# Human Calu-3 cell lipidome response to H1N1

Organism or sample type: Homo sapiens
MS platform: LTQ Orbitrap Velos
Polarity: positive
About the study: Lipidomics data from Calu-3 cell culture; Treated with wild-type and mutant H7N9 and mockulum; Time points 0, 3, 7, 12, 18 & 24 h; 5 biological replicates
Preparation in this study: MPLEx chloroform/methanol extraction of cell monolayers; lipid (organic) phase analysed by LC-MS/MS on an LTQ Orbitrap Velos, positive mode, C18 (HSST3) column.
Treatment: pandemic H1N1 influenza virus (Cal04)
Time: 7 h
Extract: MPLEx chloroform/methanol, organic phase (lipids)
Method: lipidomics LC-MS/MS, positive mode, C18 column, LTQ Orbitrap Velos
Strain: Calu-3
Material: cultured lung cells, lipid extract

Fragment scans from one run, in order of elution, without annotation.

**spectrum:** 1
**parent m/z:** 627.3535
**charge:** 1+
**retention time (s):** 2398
m/e,Relative
91.0530,13.5
95.0844,4.6
117.0683,100.0
179.1028,4.6
193.0981,6.9
255.2175,4.3
341.3047,6.8
366.8778,16.0
450.9720,35.2
604.8839,4.5
604.9099,4.5
613.9169,4.9
$$$$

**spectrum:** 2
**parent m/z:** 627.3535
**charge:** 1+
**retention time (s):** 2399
m/e,Relative
167.0148,7.2
193.0154,6.1
221.1195,25.0
269.3019,5.6
309.2145,17.2
311.2340,4.9
325.2494,17.8
341.2303,43.5
343.3331,4.4
351.2175,6.3
427.3378,7.2
429.2505,52.8
505.2723,100.0
540.5249,5.0
542.0674,5.2
549.5004,5.4
553.2575,6.5
567.3304,8.5
568.9212,5.3
592.3395,5.2
609.3304,25.9
610.3017,6.9
$$$$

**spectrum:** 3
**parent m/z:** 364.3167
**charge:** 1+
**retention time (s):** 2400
m/e,Relative
95.0844,73.6
97.1000,36.2
109.0995,65.9
121.0994,100.0
122.1028,31.4
123.1158,55.6
133.0997,29.9
135.1142,47.5
136.1174,40.2
149.1293,32.2
157.0981,47.8
159.1145,49.9
185.0393,30.8
192.1243,27.3
203.0509,57.2
207.8656,27.7
224.9756,53.8
254.8718,25.8
347.0924,25.1
347.2379,31.4
347.8674,31.2
348.2922,35.3
$$$$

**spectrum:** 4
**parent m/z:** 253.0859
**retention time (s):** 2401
m/e,Relative
95.0842,4.5
98.9833,4.0
108.9252,42.7
109.1001,5.1
116.9665,37.3
123.1155,4.1
126.9352,8.9
132.9611,16.7
137.1310,4.5
150.9533,15.7
150.9716,5.5
168.9815,100.0
192.9997,14.1
195.0333,36.4
196.1666,4.1
197.1138,3.9
211.0282,18.4
217.1933,5.3
229.9201,44.2
235.1635,5.2
235.2003,4.7
239.9161,9.2
$$$$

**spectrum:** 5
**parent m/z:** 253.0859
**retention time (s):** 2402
m/e,Relative
123.1213,3.8
125.1548,3.2
141.1821,3.2
151.0745,3.6
153.1133,2.8
155.0783,5.1
161.2103,3.8
165.0187,3.9
168.9894,9.3
175.1251,5.8
177.1048,4.3
189.1512,7.2
193.0008,48.0
194.9903,100.0
197.2487,6.7
207.0878,14.6
209.1271,6.9
210.9794,84.6
217.2437,14.7
221.1163,5.5
225.2362,3.9
235.1076,97.9
$$$$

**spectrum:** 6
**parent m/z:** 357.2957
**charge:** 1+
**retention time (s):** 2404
m/e,Relative
97.0999,2.8
115.0375,43.9
120.1283,2.1
125.1466,2.8
128.9522,3.0
133.0478,2.9
186.2084,2.3
227.9220,13.8
237.9169,3.2
267.0638,2.3
267.9638,31.1
287.0038,9.1
298.8428,3.4
316.8537,100.0
317.8558,4.2
326.8493,19.2
339.2388,2.1
339.3395,22.3
$$$$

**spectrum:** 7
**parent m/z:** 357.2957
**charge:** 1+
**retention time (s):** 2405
m/e,Relative
115.0437,27.0
133.0690,16.1
185.1215,2.5
203.1601,2.2
227.0798,20.7
228.1630,3.4
239.1493,2.1
245.0588,100.0
256.1387,2.8
267.2584,2.9
296.9452,5.9
299.1250,4.0
311.3763,4.1
313.2049,6.2
314.1094,2.3
315.2309,3.4
316.0875,4.1
339.2290,37.2
340.3234,4.2
$$$$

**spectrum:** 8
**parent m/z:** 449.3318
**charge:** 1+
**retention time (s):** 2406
m/e,Relative
143.0316,7.1
172.0886,5.5
173.0066,6.3
273.1671,8.0
325.3279,6.4
352.1758,8.1
363.8980,8.6
371.3613,10.0
373.3755,5.8
381.4016,6.6
389.3308,28.5
389.9418,5.5
390.7482,6.5
393.1026,100.0
399.3729,7.5
405.1296,15.9
406.4274,5.7
413.3461,8.8
430.8194,21.3
431.4685,70.2
432.3999,21.5
433.1310,5.1
$$$$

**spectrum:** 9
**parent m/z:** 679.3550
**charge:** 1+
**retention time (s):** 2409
m/e,Relative
184.1191,71.7
185.0330,12.4
265.1115,9.7
289.0860,7.2
318.1470,9.8
395.2696,10.5
403.3497,7.5
505.5964,10.9
509.7820,8.1
551.4400,16.6
574.5234,9.1
594.1498,25.6
618.8028,17.4
619.6945,16.8
621.6199,7.9
631.7011,7.8
633.4929,17.0
636.5749,7.7
637.4276,15.5
644.3062,8.9
661.4261,100.0
662.4623,99.0
$$$$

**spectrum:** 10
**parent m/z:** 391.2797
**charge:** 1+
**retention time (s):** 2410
m/e,Relative
148.9738,85.1
166.9858,15.1
261.0634,24.2
279.0947,100.0
373.4147,5.2
$$$$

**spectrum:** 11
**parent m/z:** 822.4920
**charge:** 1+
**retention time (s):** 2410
m/e,Relative
184.0708,6.2
219.1713,4.4
343.1579,1.3
386.1635,53.1
604.3276,52.4
639.4891,1.6
822.4917,100.0
$$$$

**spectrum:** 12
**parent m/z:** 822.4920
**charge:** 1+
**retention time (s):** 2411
m/e,Relative
386.1680,28.4
604.3527,100.0
763.6106,4.6
$$$$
